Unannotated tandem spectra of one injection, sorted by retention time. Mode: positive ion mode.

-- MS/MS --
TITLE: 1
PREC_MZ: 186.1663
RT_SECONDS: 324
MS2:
[85.016]=7;
[100.070]=10;
[100.084]=4;
[101.085]=8;
[104.068]=6;
[111.119]=5;
[113.102]=4;
[114.091]=7;
[115.081]=7;
[115.098]=6;
[122.090]=19;
[125.091]=3;
[126.091]=5;
[127.077]=5;
[127.097]=5;
[128.107]=18;
[128.852]=3;
[130.109]=6;
[141.112]=4;
[142.121]=8;
[143.132]=6;
[154.127]=5;
[156.135]=5;
[157.135]=4;
[167.104]=4;
[168.142]=9;
[169.127]=4;
[170.150]=5;
[182.154]=10;
[186.165]=100

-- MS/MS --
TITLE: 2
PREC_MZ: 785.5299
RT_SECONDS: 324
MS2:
[109.067]=21;
[147.080]=19;
[168.105]=29;
[183.133]=25;
[188.108]=28;
[193.087]=22;
[201.107]=22;
[223.156]=28;
[227.210]=26;
[230.240]=28;
[236.148]=24;
[240.126]=19;
[257.138]=22;
[263.137]=20;
[268.263]=100;
[269.152]=19;
[269.260]=31;
[270.245]=23;
[288.253]=20;
[298.153]=31;
[323.251]=21;
[334.225]=19;
[337.205]=31;
[347.240]=21;
[371.130]=22;
[371.325]=59;
[371.418]=24;
[372.331]=43;
[396.219]=20;
[437.197]=27;
[457.132]=19;
[462.136]=19;
[521.306]=21;
[521.341]=19;
[586.279]=23;
[594.892]=19

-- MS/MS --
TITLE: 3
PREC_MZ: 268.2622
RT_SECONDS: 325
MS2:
[90.061]=63;
[95.052]=71;
[95.071]=66;
[107.089]=45;
[109.100]=40;
[123.080]=22;
[125.058]=35;
[125.093]=72;
[128.110]=100;
[129.066]=22;
[136.123]=47;
[141.089]=33;
[145.064]=48;
[153.088]=70;
[167.104]=54;
[169.104]=72;
[174.070]=90;
[177.125]=87;
[177.165]=86;
[178.164]=74;
[179.142]=45;
[187.098]=80;
[210.149]=57;
[211.222]=48;
[223.825]=52;
[224.757]=36;
[225.135]=67;
[232.118]=69;
[233.802]=36;
[236.087]=53;
[241.972]=34;
[249.146]=58;
[249.181]=55;
[250.164]=42;
[250.249]=31;
[254.972]=51

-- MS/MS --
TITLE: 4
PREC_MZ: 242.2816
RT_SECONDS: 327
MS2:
[81.070]=75;
[85.104]=39;
[107.087]=44;
[114.030]=85;
[117.008]=96;
[147.118]=34;
[167.099]=43;
[174.847]=60;
[176.943]=47;
[177.162]=44;
[178.833]=55;
[179.104]=53;
[182.787]=27;
[183.174]=62;
[183.217]=43;
[184.975]=26;
[185.151]=54;
[187.142]=61;
[188.046]=73;
[198.130]=61;
[226.217]=68;
[227.192]=100

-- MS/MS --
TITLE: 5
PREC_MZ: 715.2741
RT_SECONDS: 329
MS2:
[99.043]=25;
[137.053]=29;
[144.051]=26;
[146.093]=26;
[163.076]=26;
[170.991]=29;
[177.054]=100;
[177.083]=29;
[178.055]=25;
[187.093]=28;
[189.078]=26;
[212.150]=31;
[219.100]=25;
[229.159]=26;
[244.227]=58;
[247.062]=28;
[269.270]=29;
[295.125]=28;
[313.162]=28;
[327.156]=45;
[355.175]=25;
[397.169]=29;
[431.247]=25;
[439.223]=25;
[455.260]=31;
[467.192]=25;
[470.239]=35;
[470.295]=30;
[471.260]=25;
[490.268]=25;
[525.279]=27;
[555.273]=30;
[633.371]=25;
[635.419]=25;
[681.370]=26;
[713.404]=33

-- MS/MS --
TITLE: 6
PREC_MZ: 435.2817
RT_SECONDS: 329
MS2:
[89.068]=50;
[95.085]=51;
[111.042]=52;
[121.033]=49;
[130.123]=67;
[139.046]=44;
[155.066]=57;
[156.931]=60;
[171.105]=46;
[173.082]=55;
[177.162]=55;
[179.096]=50;
[192.138]=50;
[201.096]=50;
[209.112]=45;
[217.111]=74;
[261.141]=63;
[265.114]=53;
[305.110]=50;
[309.137]=57;
[312.238]=64;
[316.155]=49;
[317.157]=48;
[318.210]=61;
[323.121]=96;
[324.130]=45;
[341.129]=82;
[351.152]=50;
[351.252]=45;
[363.673]=50;
[373.143]=55;
[377.144]=49;
[403.305]=58;
[415.281]=61;
[433.262]=54;
[435.276]=100

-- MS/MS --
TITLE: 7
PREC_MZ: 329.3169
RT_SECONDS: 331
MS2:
[211.211]=6;
[268.264]=100;
[269.268]=15;
[329.315]=40

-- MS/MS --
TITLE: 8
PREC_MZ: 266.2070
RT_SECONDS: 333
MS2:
[85.010]=19;
[99.078]=29;
[131.082]=19;
[131.123]=28;
[132.106]=27;
[134.034]=20;
[135.116]=28;
[147.111]=16;
[148.128]=21;
[171.101]=22;
[175.134]=23;
[179.006]=29;
[182.150]=9;
[202.121]=25;
[223.167]=16;
[224.158]=25;
[227.072]=20;
[237.053]=25;
[244.052]=13;
[245.127]=10;
[248.212]=20;
[249.177]=22;
[256.138]=30;
[259.131]=38;
[266.211]=100

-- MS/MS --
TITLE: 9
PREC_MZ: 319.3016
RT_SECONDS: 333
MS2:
[85.100]=44;
[95.085]=40;
[97.100]=42;
[99.124]=39;
[111.078]=40;
[111.115]=75;
[113.131]=44;
[125.095]=34;
[126.140]=37;
[137.057]=45;
[139.152]=39;
[151.093]=51;
[169.161]=39;
[172.069]=39;
[179.035]=35;
[180.146]=34;
[187.153]=50;
[193.104]=36;
[215.184]=37;
[220.799]=42;
[225.186]=49;
[237.142]=36;
[254.281]=37;
[264.278]=39;
[270.280]=37;
[281.243]=56;
[282.277]=62;
[300.193]=41;
[300.279]=77;
[300.313]=35;
[301.207]=100;
[301.232]=58;
[301.265]=73;
[302.252]=35;
[317.326]=44;
[319.303]=88

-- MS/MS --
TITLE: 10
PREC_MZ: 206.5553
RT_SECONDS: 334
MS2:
[77.037]=10;
[84.955]=10;
[105.033]=100;
[106.037]=14;
[107.042]=13;
[124.090]=7;
[132.053]=11;
[144.003]=14;
[149.136]=10;
[149.999]=13;
[150.133]=8;
[160.992]=30;
[162.002]=14;
[162.990]=7;
[167.009]=9;
[173.103]=12;
[178.129]=11;
[179.005]=8;
[180.002]=12;
[181.010]=14;
[182.991]=10;
[193.894]=9;
[195.044]=24;
[197.012]=24;
[204.054]=13

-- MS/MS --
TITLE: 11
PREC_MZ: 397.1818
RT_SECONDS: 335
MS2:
[85.060]=21;
[93.064]=23;
[93.099]=27;
[95.079]=27;
[131.091]=18;
[134.089]=23;
[149.061]=22;
[149.088]=19;
[170.111]=19;
[194.080]=19;
[209.115]=21;
[243.080]=19;
[267.061]=26;
[267.153]=25;
[268.266]=30;
[269.169]=29;
[276.114]=19;
[287.184]=19;
[289.035]=19;
[294.273]=63;
[294.321]=25;
[311.154]=19;
[351.044]=19;
[351.151]=100;
[351.268]=32;
[352.152]=46;
[353.190]=27;
[365.226]=23;
[366.112]=21;
[369.146]=22;
[369.194]=29;
[370.168]=22;
[381.267]=27;
[395.202]=21;
[395.252]=34;
[395.332]=33

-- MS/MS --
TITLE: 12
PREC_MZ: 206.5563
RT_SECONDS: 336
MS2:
[95.052]=13;
[105.033]=100;
[108.042]=14;
[114.930]=13;
[117.004]=15;
[150.024]=14;
[157.098]=20;
[160.990]=34;
[161.994]=11;
[165.083]=14;
[178.034]=10;
[178.122]=13;
[179.000]=13;
[186.036]=15;
[188.106]=12;
[195.043]=56;
[197.007]=25;
[198.015]=9;
[204.052]=28;
[204.070]=17

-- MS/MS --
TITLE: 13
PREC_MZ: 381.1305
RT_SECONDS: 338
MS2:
[98.973]=13;
[109.028]=9;
[125.129]=8;
[130.050]=12;
[137.091]=11;
[147.077]=12;
[153.058]=12;
[165.090]=9;
[166.085]=12;
[167.142]=9;
[171.108]=11;
[193.067]=10;
[209.144]=12;
[236.196]=8;
[238.736]=10;
[239.068]=12;
[245.183]=9;
[256.132]=15;
[263.127]=8;
[270.164]=9;
[280.265]=12;
[282.122]=9;
[283.091]=9;
[284.229]=13;
[289.691]=15;
[291.197]=9;
[321.151]=12;
[342.658]=9;
[346.145]=13;
[362.284]=9;
[363.177]=10;
[363.211]=10;
[363.260]=9;
[364.189]=11;
[365.229]=19;
[381.130]=100

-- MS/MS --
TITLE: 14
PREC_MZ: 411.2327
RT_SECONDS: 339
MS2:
[99.080]=40;
[103.052]=91;
[109.063]=37;
[113.060]=36;
[119.086]=35;
[133.055]=40;
[134.078]=31;
[137.094]=27;
[139.107]=27;
[165.034]=27;
[166.121]=33;
[189.083]=34;
[194.093]=33;
[201.138]=30;
[210.155]=33;
[211.093]=31;
[217.124]=41;
[217.209]=35;
[227.132]=28;
[240.940]=32;
[266.900]=34;
[268.133]=45;
[289.221]=31;
[306.121]=34;
[307.200]=31;
[322.272]=33;
[341.225]=35;
[351.137]=35;
[353.226]=33;
[357.351]=28;
[376.154]=30;
[378.288]=30;
[393.285]=30;
[395.238]=42;
[409.342]=34;
[411.236]=100

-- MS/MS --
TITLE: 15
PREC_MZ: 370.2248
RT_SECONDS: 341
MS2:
[85.030]=18;
[109.063]=21;
[122.105]=22;
[129.064]=17;
[130.051]=22;
[140.061]=18;
[140.077]=24;
[146.081]=21;
[158.086]=23;
[158.114]=20;
[169.190]=25;
[171.108]=18;
[175.118]=20;
[180.958]=19;
[189.113]=18;
[193.081]=24;
[199.135]=27;
[223.210]=19;
[227.132]=22;
[233.166]=18;
[243.167]=20;
[263.827]=19;
[268.022]=18;
[268.226]=77;
[268.261]=100;
[269.221]=20;
[269.264]=50;
[270.858]=17;
[272.319]=20;
[277.199]=23;
[280.265]=17;
[282.284]=21;
[283.058]=19;
[295.226]=19;
[308.281]=17;
[354.249]=19

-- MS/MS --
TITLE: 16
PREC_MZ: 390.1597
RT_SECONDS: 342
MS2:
[89.058]=26;
[113.132]=31;
[126.093]=21;
[127.116]=26;
[127.145]=26;
[149.021]=49;
[155.096]=24;
[163.104]=24;
[171.105]=45;
[177.101]=26;
[199.113]=24;
[201.143]=47;
[213.223]=28;
[215.131]=27;
[227.121]=32;
[241.146]=43;
[243.160]=54;
[245.138]=56;
[255.169]=24;
[259.164]=30;
[262.009]=24;
[269.175]=36;
[269.221]=26;
[287.190]=100;
[287.240]=23;
[288.193]=24;
[317.285]=22;
[329.305]=26;
[349.154]=24;
[367.139]=90;
[368.157]=45;
[371.239]=76;
[372.240]=45;
[385.153]=28;
[388.269]=22;
[388.344]=25

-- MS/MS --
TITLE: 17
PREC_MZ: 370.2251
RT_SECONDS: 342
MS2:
[91.052]=35;
[95.089]=34;
[97.102]=34;
[98.117]=32;
[109.100]=33;
[125.094]=100;
[135.083]=35;
[143.100]=45;
[144.089]=36;
[159.076]=40;
[159.125]=33;
[163.112]=35;
[167.066]=37;
[167.105]=41;
[175.112]=40;
[189.112]=52;
[195.136]=55;
[205.122]=45;
[211.130]=38;
[211.202]=33;
[254.242]=33;
[264.208]=34;
[268.219]=35;
[268.255]=55;
[268.290]=36;
[269.231]=38;
[269.266]=37;
[277.142]=42;
[293.221]=40;
[294.905]=33;
[322.133]=37;
[323.226]=37;
[345.214]=37;
[351.141]=37;
[351.309]=33;
[353.315]=33

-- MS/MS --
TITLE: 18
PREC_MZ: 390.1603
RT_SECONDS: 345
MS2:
[85.099]=24;
[109.060]=24;
[133.088]=23;
[136.926]=18;
[137.110]=17;
[139.072]=17;
[160.989]=18;
[165.088]=19;
[166.109]=20;
[171.153]=20;
[177.949]=19;
[198.965]=17;
[210.887]=17;
[221.044]=20;
[231.130]=20;
[241.151]=37;
[243.164]=46;
[245.146]=17;
[251.029]=21;
[253.221]=30;
[254.246]=23;
[269.171]=26;
[287.191]=96;
[288.195]=18;
[289.137]=17;
[305.200]=75;
[313.307]=18;
[333.292]=17;
[350.148]=22;
[353.223]=18;
[362.201]=21;
[363.856]=20;
[367.141]=100;
[368.146]=67;
[385.160]=68;
[387.151]=17

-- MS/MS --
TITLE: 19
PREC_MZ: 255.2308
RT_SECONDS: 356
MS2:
[83.091]=65;
[84.080]=46;
[85.102]=67;
[88.073]=54;
[97.061]=44;
[97.098]=48;
[101.057]=55;
[109.099]=73;
[111.040]=45;
[111.080]=96;
[111.117]=67;
[122.099]=45;
[123.121]=72;
[124.113]=100;
[125.110]=60;
[135.127]=78;
[136.120]=43;
[139.107]=64;
[141.131]=49;
[149.130]=86;
[151.148]=51;
[153.129]=100;
[163.114]=45;
[171.132]=51;
[181.057]=42;
[181.151]=42;
[185.159]=52;
[203.176]=48;
[208.949]=61;
[219.205]=57;
[221.212]=59;
[237.188]=48;
[237.218]=84;
[237.249]=46;
[238.211]=50;
[251.076]=61

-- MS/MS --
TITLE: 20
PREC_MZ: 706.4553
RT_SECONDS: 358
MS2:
[341.266]=100;
[342.266]=17;
[421.223]=38;
[422.224]=9;
[423.220]=6

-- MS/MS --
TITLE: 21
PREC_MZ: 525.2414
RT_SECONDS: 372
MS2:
[171.029]=3;
[184.072]=5;
[189.044]=8;
[207.052]=5;
[225.148]=6;
[233.070]=11;
[243.161]=12;
[251.083]=5;
[259.151]=5;
[261.173]=6;
[262.181]=4;
[269.173]=7;
[287.186]=8;
[288.190]=3;
[305.200]=6;
[313.203]=4;
[314.211]=3;
[328.199]=3;
[331.212]=5;
[332.218]=3;
[333.181]=3;
[357.227]=8;
[375.241]=4;
[376.249]=5;
[401.256]=5;
[402.257]=4;
[419.272]=7;
[420.745]=4;
[445.285]=36;
[446.299]=9;
[446.460]=3;
[447.298]=7;
[466.257]=3;
[487.804]=3;
[523.308]=4;
[525.242]=100

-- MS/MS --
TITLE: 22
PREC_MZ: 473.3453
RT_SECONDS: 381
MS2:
[95.087]=35;
[99.043]=20;
[117.099]=16;
[149.124]=16;
[159.075]=15;
[161.125]=15;
[164.134]=19;
[173.130]=16;
[181.103]=17;
[183.104]=20;
[193.117]=14;
[201.093]=14;
[213.125]=15;
[218.090]=20;
[219.118]=16;
[227.132]=18;
[234.995]=19;
[242.149]=15;
[255.137]=15;
[265.273]=20;
[269.176]=17;
[288.259]=15;
[310.308]=21;
[360.183]=15;
[365.154]=15;
[372.269]=14;
[375.117]=14;
[384.254]=21;
[433.732]=15;
[455.309]=18;
[455.341]=24;
[457.320]=16;
[457.371]=14;
[471.288]=15;
[471.342]=24;
[473.345]=100

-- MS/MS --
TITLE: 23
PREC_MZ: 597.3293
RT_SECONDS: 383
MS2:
[97.098]=6;
[117.095]=6;
[124.078]=11;
[133.083]=10;
[133.120]=8;
[146.086]=6;
[155.091]=6;
[177.108]=6;
[190.113]=7;
[199.123]=7;
[209.113]=6;
[216.087]=7;
[227.208]=6;
[283.262]=6;
[284.260]=6;
[291.206]=6;
[300.176]=6;
[315.204]=6;
[320.224]=6;
[323.234]=7;
[328.221]=7;
[332.191]=7;
[338.177]=7;
[371.216]=6;
[391.246]=6;
[451.232]=8;
[515.423]=7;
[517.279]=7;
[517.370]=100;
[518.372]=24;
[518.464]=7;
[519.376]=10;
[519.434]=8;
[579.419]=10;
[595.366]=12;
[595.677]=11

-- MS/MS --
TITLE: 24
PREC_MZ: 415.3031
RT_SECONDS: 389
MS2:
[106.062]=4;
[121.099]=4;
[123.080]=3;
[137.127]=4;
[141.131]=4;
[147.874]=5;
[151.103]=4;
[173.148]=5;
[180.075]=4;
[183.120]=4;
[185.176]=4;
[190.168]=4;
[213.078]=3;
[219.048]=5;
[251.083]=4;
[266.132]=5;
[277.090]=4;
[281.115]=4;
[281.172]=4;
[291.105]=4;
[291.325]=5;
[292.745]=4;
[295.182]=4;
[297.281]=16;
[298.280]=7;
[303.154]=4;
[332.042]=4;
[333.191]=4;
[366.984]=4;
[377.300]=3;
[397.287]=5;
[401.222]=4;
[413.237]=8;
[413.270]=8;
[413.327]=4;
[415.304]=100

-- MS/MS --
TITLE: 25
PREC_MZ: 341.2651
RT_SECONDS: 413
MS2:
[87.055]=7;
[105.034]=5;
[111.111]=7;
[115.092]=4;
[115.974]=4;
[121.068]=4;
[135.120]=6;
[147.118]=5;
[161.128]=14;
[172.077]=6;
[172.129]=6;
[185.208]=5;
[211.104]=7;
[211.167]=2;
[229.069]=7;
[231.213]=5;
[240.123]=6;
[240.228]=6;
[251.086]=5;
[269.087]=8;
[269.270]=4;
[275.325]=7;
[279.238]=7;
[280.262]=6;
[285.800]=7;
[295.226]=6;
[296.977]=6;
[307.242]=4;
[320.202]=10;
[321.238]=8;
[323.258]=4;
[323.766]=6;
[327.194]=6;
[338.411]=2;
[341.261]=100

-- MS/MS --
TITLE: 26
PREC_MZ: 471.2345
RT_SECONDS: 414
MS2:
[89.060]=10;
[133.086]=13;
[177.113]=4;
[195.123]=27;
[196.123]=5;
[285.275]=5;
[391.342]=100;
[392.345]=32;
[393.346]=6;
[471.238]=16

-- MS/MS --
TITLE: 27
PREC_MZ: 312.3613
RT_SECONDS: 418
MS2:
[76.040]=2;
[95.084]=10;
[97.102]=2;
[109.098]=3;
[153.124]=4;
[169.125]=2;
[171.119]=3;
[182.164]=2;
[189.105]=3;
[212.942]=3;
[239.235]=5;
[247.253]=5;
[267.199]=3;
[267.267]=3;
[268.260]=3;
[271.149]=3;
[273.810]=2;
[276.167]=2;
[293.238]=4;
[295.284]=3;
[310.131]=2;
[310.243]=2;
[310.309]=3;
[312.361]=100

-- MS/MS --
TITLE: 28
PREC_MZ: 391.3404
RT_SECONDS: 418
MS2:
[89.935]=20;
[113.136]=59;
[133.088]=61;
[141.183]=42;
[142.127]=28;
[142.170]=40;
[148.075]=45;
[151.091]=50;
[159.070]=33;
[177.113]=53;
[187.142]=52;
[193.084]=61;
[195.123]=100;
[227.132]=35;
[228.149]=50;
[242.260]=50;
[244.023]=47;
[247.235]=36;
[259.089]=49;
[265.237]=53;
[265.260]=50;
[309.239]=38;
[313.708]=55;
[357.271]=58;
[358.307]=25;
[364.353]=43;
[371.245]=35;
[376.103]=28;
[377.316]=89;
[377.352]=90;
[377.820]=26;
[380.231]=58;
[381.807]=28;
[382.724]=29;
[388.654]=22;
[389.234]=23

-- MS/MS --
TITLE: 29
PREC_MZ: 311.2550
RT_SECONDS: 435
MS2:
[83.086]=22;
[85.104]=27;
[111.082]=18;
[114.132]=23;
[115.073]=23;
[122.094]=19;
[123.122]=22;
[129.093]=24;
[157.128]=20;
[164.058]=25;
[165.159]=23;
[170.127]=26;
[177.160]=22;
[184.144]=21;
[189.127]=19;
[199.189]=21;
[207.165]=27;
[223.213]=20;
[233.060]=18;
[245.722]=20;
[246.056]=24;
[248.973]=18;
[249.262]=20;
[255.169]=18;
[256.208]=17;
[257.243]=26;
[275.271]=18;
[280.715]=18;
[293.255]=22;
[293.278]=38;
[295.240]=20;
[295.284]=27;
[304.683]=26;
[305.242]=25;
[309.179]=24;
[311.257]=100

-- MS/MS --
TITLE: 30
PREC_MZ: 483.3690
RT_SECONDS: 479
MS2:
[81.067]=6;
[95.092]=6;
[97.987]=5;
[98.103]=5;
[107.085]=6;
[109.102]=9;
[110.106]=6;
[115.105]=4;
[125.096]=35;
[133.080]=6;
[143.112]=5;
[151.094]=4;
[153.090]=4;
[165.085]=5;
[166.091]=4;
[167.982]=5;
[171.099]=13;
[172.108]=5;
[188.101]=4;
[189.113]=11;
[203.097]=4;
[218.095]=5;
[227.123]=6;
[236.069]=5;
[240.151]=5;
[249.303]=5;
[308.764]=5;
[337.092]=4;
[382.312]=6;
[442.324]=6;
[481.135]=5;
[481.305]=6;
[481.361]=30;
[481.429]=5;
[481.552]=6;
[483.368]=100

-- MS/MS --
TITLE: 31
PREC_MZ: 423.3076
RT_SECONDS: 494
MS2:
[77.041]=22;
[95.085]=13;
[107.085]=13;
[121.101]=17;
[145.100]=15;
[149.056]=12;
[149.131]=13;
[153.085]=14;
[156.135]=17;
[163.147]=13;
[169.091]=12;
[173.085]=12;
[174.049]=17;
[174.164]=17;
[175.155]=15;
[189.157]=12;
[191.175]=13;
[192.174]=16;
[195.070]=13;
[207.011]=14;
[223.115]=18;
[242.201]=13;
[250.076]=13;
[256.288]=16;
[313.307]=17;
[325.291]=13;
[343.308]=17;
[353.230]=13;
[353.298]=35;
[354.380]=12;
[388.258]=14;
[407.364]=26;
[421.228]=18;
[421.291]=13;
[421.339]=19;
[423.308]=100

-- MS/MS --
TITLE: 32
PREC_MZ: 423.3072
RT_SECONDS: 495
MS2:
[107.081]=5;
[109.105]=5;
[112.077]=8;
[121.096]=5;
[125.093]=5;
[135.118]=5;
[137.138]=5;
[150.987]=5;
[155.143]=5;
[160.984]=6;
[161.135]=5;
[175.150]=5;
[193.162]=5;
[200.201]=5;
[201.141]=6;
[207.020]=5;
[214.008]=4;
[229.179]=7;
[256.272]=4;
[257.221]=4;
[352.762]=6;
[353.302]=9;
[353.376]=6;
[354.298]=5;
[369.326]=5;
[377.317]=5;
[381.287]=6;
[382.281]=5;
[382.366]=6;
[383.342]=5;
[395.215]=5;
[405.337]=5;
[411.185]=6;
[414.780]=6;
[421.381]=6;
[423.309]=100

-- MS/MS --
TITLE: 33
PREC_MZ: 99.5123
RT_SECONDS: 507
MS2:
[98.003]=100

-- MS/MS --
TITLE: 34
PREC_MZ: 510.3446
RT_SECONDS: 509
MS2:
[85.104]=12;
[89.060]=10;
[109.097]=10;
[111.084]=11;
[122.079]=11;
[151.075]=10;
[166.099]=13;
[181.156]=11;
[183.206]=10;
[188.100]=15;
[201.960]=14;
[221.020]=10;
[224.992]=10;
[229.148]=12;
[230.138]=11;
[232.133]=20;
[257.170]=12;
[275.284]=10;
[276.147]=11;
[336.252]=11;
[369.111]=10;
[373.203]=23;
[373.282]=11;
[373.703]=10;
[373.732]=12;
[443.214]=11;
[445.286]=10;
[465.274]=10;
[467.347]=28;
[481.239]=11;
[499.348]=15;
[499.847]=15;
[508.416]=15;
[508.539]=13;
[508.587]=11;
[510.341]=100

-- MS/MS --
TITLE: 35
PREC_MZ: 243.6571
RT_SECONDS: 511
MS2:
[85.102]=32;
[92.947]=21;
[118.976]=18;
[127.145]=28;
[132.975]=21;
[133.986]=20;
[134.041]=27;
[143.098]=15;
[147.980]=20;
[153.994]=17;
[160.988]=14;
[161.008]=43;
[162.901]=21;
[162.982]=22;
[163.023]=17;
[164.996]=13;
[184.011]=13;
[184.168]=16;
[188.996]=27;
[190.999]=31;
[191.018]=20;
[193.059]=18;
[195.031]=19;
[197.987]=23;
[204.996]=21;
[207.013]=16;
[209.016]=20;
[210.031]=19;
[211.011]=16;
[223.143]=47;
[230.044]=23;
[231.145]=20;
[232.042]=16;
[232.143]=100;
[233.152]=52;
[242.155]=16

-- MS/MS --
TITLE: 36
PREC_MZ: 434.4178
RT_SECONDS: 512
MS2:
[89.060]=43;
[106.133]=36;
[117.086]=32;
[131.000]=37;
[149.029]=60;
[157.008]=46;
[157.976]=38;
[167.006]=38;
[167.027]=43;
[168.036]=34;
[170.991]=40;
[175.149]=45;
[188.019]=32;
[191.029]=41;
[204.035]=43;
[207.034]=31;
[210.105]=43;
[217.002]=42;
[219.981]=40;
[255.263]=100;
[285.293]=44;
[307.110]=32;
[307.180]=51;
[313.327]=46;
[349.184]=46;
[352.117]=39;
[359.915]=49;
[367.372]=31;
[369.012]=39;
[373.213]=31;
[373.255]=35;
[384.421]=32;
[389.366]=72;
[393.284]=90;
[394.251]=40;
[434.415]=71

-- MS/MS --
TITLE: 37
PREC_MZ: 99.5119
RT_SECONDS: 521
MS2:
[76.935]=58;
[89.013]=100;
[94.945]=67;
[97.012]=86

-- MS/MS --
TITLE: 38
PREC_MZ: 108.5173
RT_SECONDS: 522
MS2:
[98.509]=100;
[108.514]=91

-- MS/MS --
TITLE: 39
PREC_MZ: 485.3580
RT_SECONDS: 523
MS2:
[91.058]=3;
[97.106]=3;
[125.133]=3;
[133.046]=3;
[137.043]=3;
[137.089]=3;
[179.001]=3;
[180.186]=3;
[183.993]=3;
[186.124]=4;
[188.985]=6;
[189.097]=3;
[231.086]=4;
[242.235]=3;
[290.758]=4;
[294.182]=3;
[303.830]=3;
[305.909]=3;
[339.326]=3;
[351.365]=3;
[351.681]=3;
[363.102]=3;
[396.247]=3;
[402.113]=4;
[449.797]=3;
[455.460]=3;
[469.404]=3;
[471.953]=5;
[476.320]=4;
[479.022]=3;
[480.699]=2;
[482.798]=5;
[483.025]=4;
[483.243]=3;
[483.397]=8;
[485.357]=100

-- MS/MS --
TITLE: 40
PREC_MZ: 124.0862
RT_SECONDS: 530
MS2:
[83.057]=7;
[124.086]=100

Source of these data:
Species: Homo sapiens
MS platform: maXis
Study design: Forensic study of skin chemistry from swabs of volunteers' hands (fingers and palm) and of their personal objects such as phones, keys and wallets. Samples come from many healthy volunteers, analysed by LC-MS/MS.
Preparation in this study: Moist swabs (50% ethanol) extracted in ethanol-water 1:1; reverse phase C18 LC, positive electrospray on a maXis Impact HD QTOF; amitriptyline as internal standard.
Method: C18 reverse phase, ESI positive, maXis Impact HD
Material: skin swab, middle finger
Clinical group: healthy
Extract: ethanol-water (1:1)
Study: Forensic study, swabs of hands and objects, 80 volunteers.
